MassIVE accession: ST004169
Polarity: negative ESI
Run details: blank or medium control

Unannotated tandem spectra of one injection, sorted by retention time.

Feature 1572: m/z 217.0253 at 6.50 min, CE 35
190.0143 | 100
217.0254 | 25

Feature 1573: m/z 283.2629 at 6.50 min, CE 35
190.0151 | 1
256.0369 | 3
283.2629 | 100

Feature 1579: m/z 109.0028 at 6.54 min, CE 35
64.0053 | 3
65.0130 | 57
65.9970 | 100
81.9919 | 7
109.0027 | 17

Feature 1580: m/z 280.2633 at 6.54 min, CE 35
58.0284 | 55
65.9968 | 1
70.0282 | 1
166.0525 | 4
180.0304 | 1
182.0092 | 2
185.0090 | 5
190.0140 | 4
198.0409 | 2
199.0232 | 2
202.0142 | 2
206.0097 | 1
209.0079 | 1
211.0240 | 2
217.0257 | 3
218.0092 | 4
237.0033 | 2
253.0095 | 3
263.0042 | 1
263.2367 | 2
266.7218 | 1
280.2629 | 100

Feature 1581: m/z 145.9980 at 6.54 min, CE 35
65.9970 | 100
67.0003 | 3
102.0081 | 10
119.0067 | 2
145.9980 | 45

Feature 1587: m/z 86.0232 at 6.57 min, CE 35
59.0123 | 2
86.0232 | 100

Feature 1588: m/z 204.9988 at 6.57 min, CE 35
89.9970 | 11
90.0082 | 12
102.0082 | 31
117.0079 | 8
121.9981 | 4
133.9980 | 100
149.9928 | 74
161.0181 | 3
161.9930 | 9
166.0526 | 3
177.9887 | 18
178.0143 | 39

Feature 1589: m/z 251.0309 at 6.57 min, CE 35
126.0081 | 4
153.0190 | 11
165.0191 | 6
179.0221 | 3
180.0038 | 4
180.0300 | 100
181.0068 | 5
181.0332 | 4
206.0094 | 43
207.0414 | 3
208.0254 | 8
251.0311 | 12

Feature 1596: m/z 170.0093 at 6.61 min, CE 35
58.0282 | 6
65.9970 | 44
67.0001 | 7
83.0234 | 9
89.0130 | 14
90.0079 | 12
96.9584 | 24
100.9864 | 21
102.0079 | 12
116.0237 | 13
118.0032 | 45
125.0954 | 6
126.0905 | 6
126.0989 | 7
127.0136 | 7
127.0748 | 31
127.1108 | 8
127.9969 | 8
142.0025 | 6
142.1219 | 49
142.9638 | 32
143.0070 | 6
143.0344 | 5
144.0187 | 100
152.1064 | 17
152.9931 | 7
153.0907 | 25
170.0072 | 52

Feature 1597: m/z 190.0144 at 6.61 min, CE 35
65.9971 | 1
93.0079 | 1
114.0083 | 2
120.0186 | 1
121.0030 | 1
136.9978 | 2
164.0096 | 1
190.0144 | 100

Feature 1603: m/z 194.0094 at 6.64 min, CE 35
65.9970 | 100
90.0082 | 2
102.0082 | 45
142.0028 | 3
164.0117 | 3
166.0145 | 3
194.0094 | 72

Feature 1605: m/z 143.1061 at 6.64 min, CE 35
57.0330 | 1
59.0123 | 2
65.9969 | 1
71.0485 | 1
73.0281 | 5
74.0233 | 1
83.0488 | 5
88.0394 | 1
89.0128 | 4
97.0643 | 4
99.0070 | 1
99.0436 | 13
99.0801 | 8
100.0025 | 11
100.0751 | 1
101.0697 | 1
102.0543 | 1
111.9358 | 1
113.0226 | 1
115.0384 | 2
115.0859 | 1
116.0238 | 2
117.0079 | 1
117.0187 | 1
125.0591 | 6
126.0546 | 1
143.1061 | 100

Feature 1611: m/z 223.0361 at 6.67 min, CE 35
126.0082 | 7
153.0190 | 33
168.0303 | 5
179.0226 | 3
180.0301 | 100
196.0250 | 3
206.0095 | 29
223.0363 | 22

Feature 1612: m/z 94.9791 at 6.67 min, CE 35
76.9685 | 100
94.9791 | 61

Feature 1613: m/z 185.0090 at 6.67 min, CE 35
60.9915 | 2
65.0130 | 36
65.9970 | 20
89.0129 | 2
90.0081 | 2
102.0082 | 30
109.9404 | 1
114.0082 | 24
115.0114 | 3
118.0031 | 1
123.0796 | 1
130.0031 | 9
135.9435 | 22
140.0110 | 1
141.0188 | 9
141.0907 | 8
141.1270 | 1
142.0032 | 8
142.0221 | 1
157.0142 | 4
157.9982 | 43
159.0015 | 1
185.0090 | 100

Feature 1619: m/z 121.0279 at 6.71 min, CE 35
65.9970 | 41
66.0333 | 1
67.0002 | 2
79.9559 | 1
93.0330 | 4
94.0284 | 7
94.9916 | 2
121.0280 | 100

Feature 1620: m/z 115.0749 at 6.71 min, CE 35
59.0124 | 12
69.0329 | 1
71.0123 | 21
71.0487 | 63
72.0439 | 3
72.0520 | 1
73.0389 | 2
74.0232 | 4
87.0549 | 3
89.0128 | 6
97.0280 | 8
98.0231 | 4
115.0749 | 100

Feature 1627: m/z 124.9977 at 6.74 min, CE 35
72.9133 | 1
81.0079 | 1
101.0369 | 1
105.9865 | 1
124.9977 | 100

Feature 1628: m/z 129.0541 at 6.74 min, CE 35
50.9941 | 2
57.0331 | 17
58.0282 | 6
59.0124 | 49
65.9970 | 13
71.0122 | 6
73.0279 | 3
83.0487 | 19
85.0280 | 17
85.0643 | 40
86.0594 | 5
87.0549 | 4
88.0389 | 18
89.0225 | 2
100.9863 | 3
101.0704 | 6
101.9274 | 2
101.9898 | 2
102.0081 | 3
111.0435 | 28
112.0391 | 3
129.0542 | 100

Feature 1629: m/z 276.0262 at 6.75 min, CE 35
102.0079 | 3
166.0533 | 2
178.0143 | 4
180.0300 | 8
181.0143 | 3
190.0143 | 19
194.0095 | 3
205.0255 | 18
206.0094 | 100
233.0209 | 2
249.0157 | 4
276.0268 | 9

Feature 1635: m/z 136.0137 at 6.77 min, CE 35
65.0130 | 74
65.9970 | 100
93.0080 | 9
109.0028 | 10
109.9404 | 32
136.0136 | 71

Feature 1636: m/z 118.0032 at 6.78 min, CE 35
65.9971 | 9
80.9475 | 1
118.0032 | 100

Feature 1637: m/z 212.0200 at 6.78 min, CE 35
65.0130 | 3
65.9968 | 4
88.0052 | 5
114.0082 | 6
118.0034 | 4
139.0160 | 22
142.0031 | 4
145.0140 | 4
169.0142 | 7
185.0090 | 100
186.0117 | 2
212.0200 | 47

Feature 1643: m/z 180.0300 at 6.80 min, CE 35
65.0130 | 2
65.9971 | 2
66.0163 | 2
67.0002 | 1
108.0186 | 1
109.0029 | 1
110.0062 | 2
126.0083 | 9
137.0172 | 1
153.0190 | 3
180.0301 | 100

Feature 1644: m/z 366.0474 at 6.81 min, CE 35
153.0187 | 3
165.0190 | 5
179.0223 | 3
180.0301 | 100
185.0090 | 4
190.0140 | 10
205.0254 | 20
206.0093 | 8
246.0524 | 8
268.0366 | 5
278.0209 | 4
280.0370 | 3
294.0133 | 2
295.0473 | 85
305.0316 | 5
306.0158 | 3
321.0265 | 7
322.0586 | 27
323.0421 | 32
324.0249 | 4
339.0372 | 4
349.0215 | 27
366.0479 | 95

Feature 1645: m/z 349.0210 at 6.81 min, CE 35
157.0140 | 6
165.0191 | 100
190.0142 | 9
206.0094 | 5
266.0209 | 11
293.0317 | 13
294.0154 | 21
321.0261 | 10
349.0200 | 27

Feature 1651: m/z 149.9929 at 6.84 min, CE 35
65.9968 | 2
93.1147 | 2
97.9868 | 3
103.1177 | 2
106.0031 | 73
107.0067 | 3
121.9983 | 14
132.1077 | 2
149.9928 | 100

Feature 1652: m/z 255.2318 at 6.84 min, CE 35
255.2318 | 100
255.2869 | 1

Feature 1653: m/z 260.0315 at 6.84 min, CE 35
190.0144 | 100
206.0093 | 3
217.0255 | 39
260.0317 | 2

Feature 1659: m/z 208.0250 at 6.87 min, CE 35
114.0083 | 1
126.0079 | 6
153.0190 | 19
165.0191 | 5
179.0221 | 27
180.0301 | 18
181.0139 | 2
181.0309 | 1
190.0147 | 1
206.0094 | 4
208.0251 | 100

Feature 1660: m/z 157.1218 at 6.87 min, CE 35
90.9699 | 2
97.0644 | 1
102.0083 | 46
113.0592 | 6
113.0958 | 2
130.0031 | 12
139.0747 | 1
157.1219 | 100

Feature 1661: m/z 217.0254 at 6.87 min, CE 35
190.0144 | 100
217.0255 | 24

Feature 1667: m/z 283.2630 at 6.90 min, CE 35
190.0144 | 1
229.0251 | 1
256.0368 | 3
283.2629 | 100

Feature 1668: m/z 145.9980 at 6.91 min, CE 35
65.9970 | 100
67.0003 | 3
102.0082 | 8
145.9980 | 41

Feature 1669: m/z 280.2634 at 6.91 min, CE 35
58.0284 | 53
65.9968 | 1
117.0190 | 1
155.0345 | 1
166.0530 | 4
177.8445 | 1
181.0125 | 1
182.0079 | 1
185.0093 | 6
190.0139 | 5
198.0405 | 1
199.0234 | 2
202.0141 | 3
209.0228 | 1
210.0055 | 2
211.0241 | 3
217.0248 | 4
218.0094 | 5
237.0037 | 2
238.0357 | 1
263.0025 | 3
263.2372 | 2
280.2630 | 100

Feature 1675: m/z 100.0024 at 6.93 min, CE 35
56.9943 | 3
58.0283 | 3
59.0124 | 2
60.0077 | 2
60.9917 | 2
72.9916 | 94
82.0282 | 2
100.0025 | 100

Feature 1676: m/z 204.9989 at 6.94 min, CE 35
89.0129 | 2
89.9969 | 10
90.0082 | 12
90.0159 | 2
102.0082 | 24
116.9270 | 2
117.0079 | 7
121.9980 | 3
133.9980 | 100
149.9928 | 66
160.9976 | 3
161.0187 | 2
161.9929 | 9
166.0531 | 3
177.9887 | 16
178.0143 | 37

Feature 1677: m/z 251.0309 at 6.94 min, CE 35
126.0082 | 4
153.0190 | 11
165.0193 | 6
179.0228 | 3
180.0039 | 5
180.0301 | 100
181.0071 | 6
181.0334 | 5
206.0094 | 42
207.0412 | 3
208.0254 | 9
251.0314 | 12

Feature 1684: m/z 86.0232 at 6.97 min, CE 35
59.0124 | 2
66.0942 | 1
86.0232 | 100

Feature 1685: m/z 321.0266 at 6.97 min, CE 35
165.0192 | 100
166.0532 | 2
190.0144 | 10
266.0211 | 11
293.0320 | 14
294.0347 | 3
321.0297 | 7

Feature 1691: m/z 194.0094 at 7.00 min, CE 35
65.9970 | 100
102.0082 | 46
142.0029 | 3
164.0118 | 3
166.0147 | 4
194.0093 | 72

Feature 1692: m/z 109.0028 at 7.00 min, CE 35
64.0052 | 3
65.0131 | 60
65.9971 | 100
81.0443 | 2
81.9920 | 8
109.0028 | 19

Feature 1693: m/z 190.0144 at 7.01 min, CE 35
65.0129 | 1
65.9971 | 2
114.0081 | 2
121.0026 | 1
136.9976 | 1
146.0231 | 1
164.0092 | 1
190.0144 | 100

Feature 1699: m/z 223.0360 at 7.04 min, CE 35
126.0081 | 8
153.0190 | 37
168.0301 | 6
179.0219 | 2
180.0300 | 100
196.0249 | 3
206.0094 | 29
223.0363 | 21

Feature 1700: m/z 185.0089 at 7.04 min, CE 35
59.0122 | 1
60.9916 | 1
65.0130 | 37
65.9970 | 18
87.0069 | 1
89.0126 | 2
90.0080 | 1
97.0645 | 1
102.0082 | 29
109.9403 | 1
114.0082 | 24
115.0115 | 1
118.0032 | 2
122.9660 | 1
130.0031 | 12
135.9435 | 26
140.0115 | 1
141.0190 | 9
141.0904 | 8
141.1269 | 1
142.0031 | 8
142.0221 | 1
157.0139 | 4
157.9981 | 41
159.0014 | 1
185.0090 | 100

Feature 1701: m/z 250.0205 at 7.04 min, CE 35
93.0079 | 8
102.0082 | 4
109.0028 | 18
136.0135 | 5
136.9977 | 7
152.0086 | 2
166.0529 | 16
168.0301 | 4
178.0147 | 3
179.0217 | 3
180.0037 | 100
180.0293 | 52
196.0250 | 6
206.0093 | 6
207.0147 | 13
207.0414 | 6
208.0439 | 2
222.0521 | 6

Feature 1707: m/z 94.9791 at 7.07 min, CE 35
76.9686 | 100
94.9791 | 58

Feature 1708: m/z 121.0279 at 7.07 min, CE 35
65.9970 | 44
66.0331 | 1
67.0001 | 1
79.9558 | 2
88.0537 | 1
93.0330 | 4
94.0283 | 8
94.9915 | 3
121.0280 | 100

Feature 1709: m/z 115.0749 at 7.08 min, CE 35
59.0124 | 12
69.0330 | 2
71.0123 | 6
71.0487 | 64
72.0439 | 4
72.0520 | 2
73.0392 | 2
74.0233 | 4
87.0547 | 2
89.0130 | 4
97.0280 | 9
97.0388 | 2
98.0233 | 3
115.0749 | 100

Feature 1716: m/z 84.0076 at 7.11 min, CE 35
59.4657 | 21
61.7046 | 21
84.0074 | 100

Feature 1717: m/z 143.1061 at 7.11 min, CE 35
57.0330 | 1
58.0283 | 1
59.0123 | 2
65.9972 | 1
69.0325 | 1
71.0123 | 1
71.0488 | 3
73.0280 | 4
83.0486 | 4
85.0278 | 1
89.0130 | 5
90.0082 | 1
97.0645 | 3
99.0437 | 15
99.0801 | 6
100.0025 | 11
100.0468 | 1
100.0752 | 2
101.0705 | 1
102.0542 | 1
115.0385 | 1
115.0856 | 1
116.0238 | 2
117.0077 | 1
125.0594 | 6
143.1061 | 100
